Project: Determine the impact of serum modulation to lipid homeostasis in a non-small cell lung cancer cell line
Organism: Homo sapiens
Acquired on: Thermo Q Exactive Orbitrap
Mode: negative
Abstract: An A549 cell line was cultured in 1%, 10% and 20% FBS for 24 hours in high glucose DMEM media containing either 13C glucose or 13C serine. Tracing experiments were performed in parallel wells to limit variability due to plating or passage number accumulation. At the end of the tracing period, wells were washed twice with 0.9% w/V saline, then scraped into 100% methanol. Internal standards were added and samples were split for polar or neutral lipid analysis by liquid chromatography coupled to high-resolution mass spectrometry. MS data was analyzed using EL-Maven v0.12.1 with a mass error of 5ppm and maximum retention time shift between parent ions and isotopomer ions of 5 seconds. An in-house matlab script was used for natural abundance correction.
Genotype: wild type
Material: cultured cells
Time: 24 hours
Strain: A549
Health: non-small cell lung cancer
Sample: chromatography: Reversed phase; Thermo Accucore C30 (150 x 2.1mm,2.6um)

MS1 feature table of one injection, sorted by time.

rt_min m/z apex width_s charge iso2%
32.98 469.104 4.5e4 19 - -
33.00 499.436 4.8e4 21 - -
33.00 645.090 4.5e4 6 - -
33.01 251.071 5.3e4 3 - -
33.02 655.162 5.1e4 64 - -
33.06 410.162 4.4e4 17 - -
33.07 848.156 1.6e5 604 - -
33.08 634.153 4.5e4 19 - -
33.08 738.143 4.4e4 14 - -
33.09 1078.192 5.5e4 12 - -
33.09 661.185 4.8e4 27 - -
33.10 591.123 5.2e4 23 - -
33.10 987.223 4.9e4 9 - -
33.10 1071.226 4.6e4 12 - -
33.10 1046.206 4.4e4 7 - -
33.12 1036.204 5.5e4 61 - -
33.12 1185.295 4.8e4 39 - -
33.12 866.231 4.4e4 5 - -
33.12 1142.207 6.0e4 7 - -
33.12 783.142 5.0e4 36 - -
33.12 1047.242 4.9e4 53 - -
33.13 750.144 5.1e4 76 - -
33.14 1017.217 7.7e4 406 - -
33.14 1180.261 7.1e4 610 - -
33.15 1117.224 2.0e5 618 - -
33.15 808.222 4.6e4 87 - -
33.16 1041.199 4.4e4 12 - -
33.17 427.093 4.6e4 21 - -
33.18 680.195 4.4e4 8 - -
33.21 572.119 4.8e4 4 - -
33.22 1181.236 1.9e5 618 - -
33.22 933.195 5.3e4 46 - -
33.22 661.185 4.7e4 27 - -
33.23 744.208 4.7e4 15 - -
33.26 1054.213 1.1e5 471 - -
33.26 783.142 5.0e4 9 - -
33.26 1185.295 4.9e4 15 - -
33.27 972.190 4.9e4 33 - -
33.27 1005.195 4.4e4 7 - -
33.27 1111.257 4.3e4 14 - -
33.29 572.119 4.6e4 7 - -
33.31 697.149 6.2e4 57 - -
33.31 872.236 4.3e4 5 - -
33.32 588.150 1.1e5 485 - -
33.32 1065.253 9.1e4 44 - -
33.32 567.122 4.6e4 5 - -
33.32 597.131 4.4e4 9 - -
33.32 1114.240 4.3e4 9 - -
33.33 950.189 1.3e5 482 - -
33.34 1078.218 1.4e5 242 - -
33.36 853.227 4.3e4 5 - -
33.37 696.147 2.1e5 615 - -
33.37 734.144 1.0e5 432 - -
33.39 969.214 5.6e4 13 - -
33.40 1050.226 5.1e4 52 - -
33.40 982.193 4.6e4 5 - -
33.41 1194.279 7.0e4 812 - -
33.41 747.161 6.4e4 71 - -
33.41 485.100 4.8e4 29 - -
33.41 525.471 4.3e4 10 - -
33.42 783.167 2.1e5 464 - -
33.42 912.200 4.7e4 31 - -
33.42 1037.223 4.6e4 29 - -
33.43 1114.240 4.8e4 10 - -
33.43 1100.217 4.6e4 14 - -
33.44 503.065 4.4e4 8 - -
33.46 913.136 4.7e4 17 - -
33.47 543.097 6.0e4 215 - -
33.47 976.213 4.9e4 16 - -
33.47 975.183 4.3e4 7 - -
33.48 1089.228 1.0e5 895 - -
33.48 1105.214 5.6e4 55 - -
33.48 1046.207 4.7e4 20 - -
33.48 738.144 4.5e4 14 - -
33.49 510.882 5.0e4 4 - -
33.49 987.224 4.7e4 22 - -
33.50 1015.176 1.1e5 615 - -
33.50 469.104 4.8e4 31 - -
33.50 1109.378 4.5e4 37 - -
33.50 597.131 4.4e4 8 - -
33.51 630.099 8.9e4 467 - -
33.52 887.148 1.3e5 575 - -
33.52 961.201 1.2e5 663 - -
33.52 1041.199 4.7e4 18 - -
33.53 1078.192 5.3e4 41 - -
33.53 825.193 4.4e4 21 - -
33.54 822.140 1.2e5 565 - -
33.54 1055.206 8.8e4 188 - -
33.54 988.221 7.2e4 445 - -
33.55 783.142 5.1e4 24 - -
33.55 744.208 4.6e4 8 - -
33.57 1142.207 5.1e4 4 - -
33.59 789.212 4.9e4 53 - -
33.60 888.188 2.4e5 581 - -
33.60 799.152 1.2e5 327 - -
33.60 1009.183 7.6e4 349 1 -
33.60 761.162 6.9e4 154 - -
33.60 577.116 5.1e4 94 - -
33.60 1169.226 4.6e4 7 - -
33.62 824.174 2.4e5 616 - -
